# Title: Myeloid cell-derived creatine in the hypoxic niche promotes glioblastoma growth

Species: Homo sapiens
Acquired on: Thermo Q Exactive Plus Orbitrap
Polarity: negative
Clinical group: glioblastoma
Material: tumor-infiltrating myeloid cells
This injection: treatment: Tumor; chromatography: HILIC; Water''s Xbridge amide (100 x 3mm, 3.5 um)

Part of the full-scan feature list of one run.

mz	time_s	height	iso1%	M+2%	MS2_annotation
89.025	213	2.4e6	-	-
61.018	213	2.4e6	-	-
112.052	213	1.3e6	-	-
840.583	213	5.4e5	53	-
447.135	213	5.4e5	-	-
173.004	213	5.3e5	-	-
435.203	215	3.4e5	-	-
842.598	215	3.0e5	43	-
114.997	215	3.0e5	-	-
214.988	216	7.4e5	-	-
239.033	216	5.5e5	-	-
816.581	216	5.1e5	55	-
818.595	216	3.0e5	46	-
211.010	220	3.1e6	7	-
186.966	220	6.1e5	-	-
143.108	222	2.1e7	-	-
265.075	222	6.6e5	6	-
241.085	222	3.1e5	-	-
203.129	222	2.9e5	-	-
208.935	224	3.7e5	-	-
130.087	229	1.6e6	-	-	C6H12NO2-
112.052	231	1.3e6	-	-
61.988	233	6.6e5	-	-
188.952	233	6.1e5	-	-
190.949	233	4.1e5	-	-
578.348	235	1.2e6	-	-
129.056	235	9.2e5	7	-
110.976	235	4.1e5	-	-
554.348	237	9.6e5	-	-
83.025	237	7.4e5	-	-
89.025	241	2.6e6	-	-
61.018	241	2.4e6	-	-
120.038	241	1.3e6	-	-
74.025	241	5.0e5	-	-
61.988	243	3.5e6	-	-
88.041	243	2.5e6	-	-
146.966	243	2.4e6	-	-
92.035	243	1.3e6	-	-
209.949	243	5.8e5	12	12
128.035	245	6.5e5	-	-
134.895	245	4.8e5	-	-
114.056	247	1.3e6	-	-
60.017	249	4.0e6	-	-
88.041	249	2.6e6	-	-
130.087	249	1.7e6	-	-
112.052	249	1.3e6	-	-
116.072	249	1.3e6	-	-
83.025	249	6.6e5	-	-
69.009	249	2.9e5	-	-
130.087	256	1.6e6	-	-
128.035	256	6.7e5	-	-
60.017	260	3.7e6	-	-
116.072	266	1.2e6	-	-	C5H10NO2-
120.038	272	1.3e6	-	-
60.017	277	4.0e6	-	-
61.018	277	2.4e6	-	-
115.004	277	3.9e5	-	-	C4H3O4-
92.035	285	1.0e6	-	-
60.017	287	4.0e6	-	-
112.052	287	1.3e6	-	-
120.038	289	1.4e6	-	-
83.025	291	7.0e5	-	-
130.087	293	1.6e6	-	-
112.052	293	1.4e6	-	-
116.072	293	1.1e6	-	-	C5H10NO2-
61.018	297	2.3e6	-	-
92.035	300	9.8e5	-	-
128.035	302	6.5e5	-	-
83.025	304	7.0e5	-	-
78.919	304	6.6e5	-	-
80.917	304	6.6e5	-	-
120.038	310	1.3e6	-	-
80.917	312	1.2e6	-	-
69.009	314	2.8e5	-	-
112.052	316	1.3e6	-	-
78.919	316	1.2e6	-	-
130.087	320	1.6e6	-	-
83.025	320	7.3e5	-	-
60.017	321	3.9e6	1	2
92.035	321	1.1e6	-	-
83.025	327	8.8e5	-	-
60.017	329	3.9e6	-	-
114.056	329	1.2e6	-	-	C5H8NO2-
130.087	335	1.8e6	-	-	C6H12NO2-
83.025	335	8.8e5	-	-
61.018	339	2.1e6	-	-
89.025	341	2.5e6	-	-
83.025	341	9.2e5	-	-
128.035	341	7.8e5	-	-
92.035	343	1.2e6	-	-
524.299	343	3.1e5	27	-
116.072	345	1.2e6	-	-	C5H10NO2-
88.041	349	2.7e6	-	-
114.056	349	1.5e6	-	-	C5H8NO2-
173.004	349	5.3e5	-	-
130.087	351	1.8e6	-	-
83.025	351	9.8e5	-	-
74.025	351	4.7e5	-	-
142.999	355	3.1e5	-	-
120.038	356	1.4e6	-	-
142.999	360	5.0e5	6	-
226.997	362	5.5e6	6	32
208.986	362	2.2e6	6	31
173.009	362	7.7e5	9	-	Dehydroascorbic acid, C6H6O6 [M-H]-
226.013	362	4.4e5	9	31
89.025	370	3.2e6	-	-
649.431	370	4.4e5	30	-
84.009	370	3.3e5	-	-
119.035	372	3.1e7	5	-
60.017	372	3.8e6	-	-
128.035	372	7.7e5	-	-
96.970	372	5.5e5	-	-
130.087	374	1.9e6	-	-	C6H12NO2-
114.056	374	1.6e6	-	-
116.072	374	1.4e6	-	-	C5H10NO2-
96.970	380	7.6e5	-	-
130.087	384	2.0e6	-	-	C6H12NO2-
157.994	384	3.7e5	20	-
201.026	386	2.5e6	-	-
74.025	386	5.5e5	-	-
112.052	388	9.6e5	-	-
96.970	388	9.6e5	-	-
203.023	390	3.3e5	11	-
119.035	392	3.2e7	5	-
60.017	392	4.0e6	-	-
88.041	392	3.2e6	4	-
130.087	392	2.0e6	-	-	C6H12NO2-
114.056	392	1.6e6	-	-
116.072	392	1.5e6	-	-
217.003	392	1.3e6	-	-
128.035	392	8.3e5	-	-
165.019	392	3.9e5	-	-
89.025	394	3.9e6	-	-
61.018	394	2.2e6	-	-
92.035	394	1.8e6	-	-
96.970	396	2.2e6	1	39
134.895	396	1.9e6	-	-
92.928	396	6.5e5	-	-
136.892	396	5.2e5	-	-
110.899	396	4.4e5	-	-
108.902	398	1.6e6	-	-
94.925	398	8.3e5	-	-
116.973	398	7.2e5	-	-
176.981	398	3.2e5	11	45
96.987	398	3.0e5	-	-
130.889	400	2.9e6	-	-
128.892	400	2.7e6	-	-
116.072	400	1.2e6	-	-
132.886	400	1.2e6	-	-
208.935	400	6.4e5	-	-
108.902	402	1.9e6	-	-
92.928	402	1.5e6	-	-
94.925	402	1.0e6	-	-
70.946	402	6.4e5	-	-
110.899	404	1.4e6	-	-
144.870	404	2.8e5	-	-
94.991	406	5.4e6	-	-
89.025	406	4.2e6	-	-
146.867	406	2.9e5	-	-
72.943	408	1.2e6	-	-
87.973	408	7.9e5	-	-
89.025	412	4.6e6	-	-
92.035	412	2.2e6	-	-
125.001	418	3.4e5	-	-
87.973	422	1.2e6	-	-
70.946	424	2.5e6	-	-
72.943	424	1.9e6	-	-
142.973	424	1.5e6	-	-
140.976	424	1.4e6	-	-
195.976	424	1.1e6	-	-
193.979	424	8.3e5	-	-
89.970	424	8.0e5	-	-
197.973	424	6.3e5	-	-
356.983	424	6.0e5	-	-
329.483	424	5.7e5	-	-
409.987	424	5.3e5	-	-
123.949	424	4.8e5	-	-
355.985	424	4.8e5	-	-
462.990	424	4.8e5	-	-
330.482	424	4.8e5	-	-
328.485	424	4.7e5	-	-
354.986	424	4.4e5	-	-
301.983	424	4.4e5	-	-
144.970	424	4.0e5	-	-
303.980	424	3.9e5	-	-
125.946	424	3.8e5	-	-
517.990	424	3.6e5	-	-
248.979	424	3.6e5	-	-
74.940	424	3.3e5	-	-
489.491	424	3.1e5	50	61
407.989	424	3.1e5	-	-
357.982	424	3.1e5	-	-
408.988	424	3.1e5	-	-
460.993	424	2.9e5	-	-
383.485	424	2.9e5	-	-
331.480	424	2.9e5	-	-
164.012	426	2.6e6	6	34
116.035	426	1.0e6	6	-
128.038	426	6.0e5	-	-
144.030	426	5.2e5	-	-
133.014	426	3.7e5	-	-	C4H5O5-
128.035	428	3.6e7	6	2	C5H6NO3-
94.991	428	9.0e6	2	39
117.019	428	1.7e6	9	6	C4H5O4-
80.975	428	5.2e5	-	-
125.001	428	5.2e5	-	-
146.046	428	3.5e5	-	-
92.035	430	5.1e6	-	-
108.902	430	2.2e6	-	-
130.087	430	1.4e6	-	-	C6H12NO2-
61.018	430	1.3e6	-	-
142.051	430	1.0e6	-	-
158.082	430	7.7e5	11	-
120.038	430	7.7e5	-	-
145.062	430	6.1e5	-	-
144.067	430	4.8e5	11	-	C6H10NO3-
112.052	430	4.6e5	-	-
130.051	430	4.3e5	-	-	C5H8NO3-
152.937	430	4.3e5	14	88
94.925	432	1.1e6	-	-
116.973	432	1.0e6	-	-
129.056	432	8.1e5	7	-
208.935	432	7.0e5	-	-
75.009	432	5.8e5	-	-
176.981	432	4.4e5	-	-
115.040	432	3.1e5	-	-	C5H7O3-
210.932	432	2.9e5	-	-
128.892	434	3.1e6	12	107
114.056	434	1.7e6	-	-
132.886	434	1.3e6	9	16
87.009	434	8.5e5	-	-
132.946	434	7.7e5	-	-
111.020	434	5.5e5	-	-
118.970	434	3.4e5	-	-
74.025	436	9.1e5	-	-
101.024	436	5.1e5	-	-	C4H5O3-
60.017	438	3.5e6	-	-
112.052	438	7.9e5	-	-
155.911	438	6.6e5	-	-
157.908	438	5.5e5	9	22
132.954	438	3.5e5	-	-
88.041	440	3.9e6	-	-
61.018	440	2.0e6	-	-
130.957	440	8.5e5	-	-
134.895	440	7.4e5	-	-
173.004	440	6.7e5	-	-
164.072	440	4.8e5	8	-	C9H11NO2 [M-H]-
119.035	442	2.9e7	-	-
89.025	442	1.5e7	3	1
96.970	442	4.5e6	1	34
226.997	442	3.2e6	6	30
116.072	442	1.3e6	-	-
103.040	442	4.2e5	-	-
130.087	446	3.1e6	-	-	C6H12NO2-
114.056	446	1.9e6	-	-	C5H8NO2-
80.975	448	4.9e5	-	-
189.041	450	5.0e5	-	-
105.019	452	5.3e6	3	-
91.004	452	2.8e6	-	-
165.019	452	2.3e6	7	-
80.975	452	1.4e6	-	-
187.010	452	6.6e5	10	15
82.972	452	4.9e5	-	-
112.986	452	4.4e5	-	-
202.988	452	3.8e5	-	-
128.960	452	3.3e5	-	-
127.001	454	1.8e6	4	-
142.975	454	1.6e6	4	8
92.035	458	4.4e6	-	-
60.017	458	2.9e6	-	-
89.025	460	8.0e6	-	-
88.041	464	3.8e6	-	-
130.087	464	3.0e6	-	-	C6H12NO2-
116.072	466	1.5e6	-	-
112.052	466	8.1e5	-	-
217.003	472	2.0e6	7	1
83.025	474	6.6e5	-	-
60.017	476	3.6e6	-	-
116.072	476	1.6e6	-	-
74.025	476	7.9e5	-	-
120.038	478	1.3e6	-	-
148.044	478	3.0e5	-	-
165.019	480	7.1e5	-	-
92.035	482	3.5e6	-	-
98.967	482	1.0e6	-	-
108.902	482	5.3e5	-	-
110.899	482	3.3e5	-	-
208.986	486	7.3e5	-	-
201.026	496	4.1e6	-	-
105.019	496	6.6e5	-	-	C3H5O4-
61.988	496	5.0e5	-	-
92.035	498	3.7e6	-	-
130.087	498	2.4e6	-	-	C6H12NO2-
74.025	498	8.2e5	-	-
202.026	498	4.3e5	-	-
203.023	500	5.2e5	9	-
116.072	504	2.4e6	-	-	C5H10NO2-
114.056	504	1.9e6	-	-	C5H8NO2-
61.018	505	2.1e6	-	-
165.019	509	2.2e6	-	-
119.035	511	3.0e7	4	-
60.017	511	3.8e6	-	-
105.019	511	6.6e5	-	-	C3H5O4-
124.007	513	1.5e7	2	4
89.025	513	7.2e6	-	-
306.087	513	1.5e6	9	-
221.984	513	3.1e5	-	-
217.048	517	1.6e7	6	32
181.072	517	7.7e6	7	1
116.072	517	2.0e6	-	-	C5H10NO2-
241.093	517	1.5e6	11	-
237.092	517	1.3e6	-	-
244.067	517	3.1e5	-	-
114.056	523	2.3e6	6	-
96.970	525	1.9e6	-	-
60.017	527	3.4e6	-	-
116.072	527	1.6e6	-	-	C5H10NO2-
135.030	527	5.8e5	-	-	Threonic acid, C4H8O5 [M-H]-
60.017	531	3.7e6	-	-
175.025	533	8.9e6	6	1	C6H7O6-
226.996	533	8.7e6	6	33
208.986	533	2.7e6	7	31
173.009	533	1.4e6	5	-	Dehydroascorbic acid, C6H6O6 [M-H]-
112.052	533	8.8e5	-	-
142.999	533	6.6e5	-	-
99.009	533	3.4e5	-	-
129.019	533	3.2e5	-	-	C5H5O4-
226.012	533	2.9e5	-	-
254.015	535	2.9e5	-	-
89.025	537	6.3e6	-	-
114.056	541	1.9e6	-	-	C5H8NO2-
96.970	543	2.2e6	-	-
119.035	545	3.0e7	5	-
89.025	545	6.1e6	-	-
74.025	545	6.4e5	-	-
103.004	549	4.4e5	-	-
60.017	551	3.7e6	-	-
130.087	553	2.3e6	-	-
120.038	553	1.4e6	-	-
74.025	553	7.1e5	-	-
61.988	553	6.1e5	-	-
245.043	553	4.0e5	-	-
416.023	563	2.9e5	-	-
73.030	567	3.7e5	-	-
74.025	571	6.6e5	-	-
108.012	571	5.0e5	-	-
60.017	573	3.8e6	-	-
92.035	573	2.7e6	-	-
114.056	573	1.8e6	-	-	C5H8NO2-
119.035	575	2.9e7	4	-
88.041	575	4.5e6	3	-
128.035	577	1.7e6	-	-
158.995	579	9.3e5	-	-
130.062	579	8.0e5	-	-	C4H8N3O2-
186.017	579	2.8e5	-	-
336.971	581	6.3e5	12	14
299.003	581	4.9e5	16	22
228.039	581	2.9e5	-	-
116.072	583	1.6e6	-	-	C5H10NO2-
134.943	583	5.0e5	-	-
450.922	585	2.2e6	12	27
132.946	585	1.7e6	-	-
156.984	585	9.0e5	-	-
157.043	585	4.8e5	-	-
452.902	585	3.7e5	-	-
156.982	585	3.5e5	-	-
156.991	587	1.6e8	4	8
254.968	587	9.3e6	6	14
352.945	587	7.1e6	10	20
142.975	587	2.5e6	3	7
118.051	587	1.1e6	-	-	C4H8NO3-
310.935	587	9.5e5	-	-
548.898	587	7.5e5	12	39
216.028	587	5.7e5	-	-
408.912	587	5.5e5	-	-
157.198	587	3.3e5	-	-
434.949	587	3.3e5	-	-
550.878	587	3.2e5	-	-
396.980	587	2.8e5	-	-
89.025	589	5.4e6	-	-
156.984	589	8.7e5	-	-
156.939	589	4.2e5	-	-
88.041	591	3.5e6	-	-
156.937	591	3.8e5	-	-
60.017	593	3.7e6	2	-
61.018	595	2.2e6	-	-
116.072	595	1.7e6	-	-	C5H10NO2-
88.041	597	3.0e6	-	-
238.994	599	2.6e6	-	-
92.035	599	2.5e6	-	-
320.997	601	3.2e6	-	-
360.990	601	3.4e5	-	-
401.131	603	2.5e6	13	-
403.001	603	2.0e6	-	-
485.003	603	1.4e6	-	-
341.109	603	1.1e6	-	-
483.133	603	8.4e5	-	-
141.035	603	3.8e5	-	-
116.972	604	3.1e6	-	-
134.047	604	9.3e5	-	-	C5H4N5-
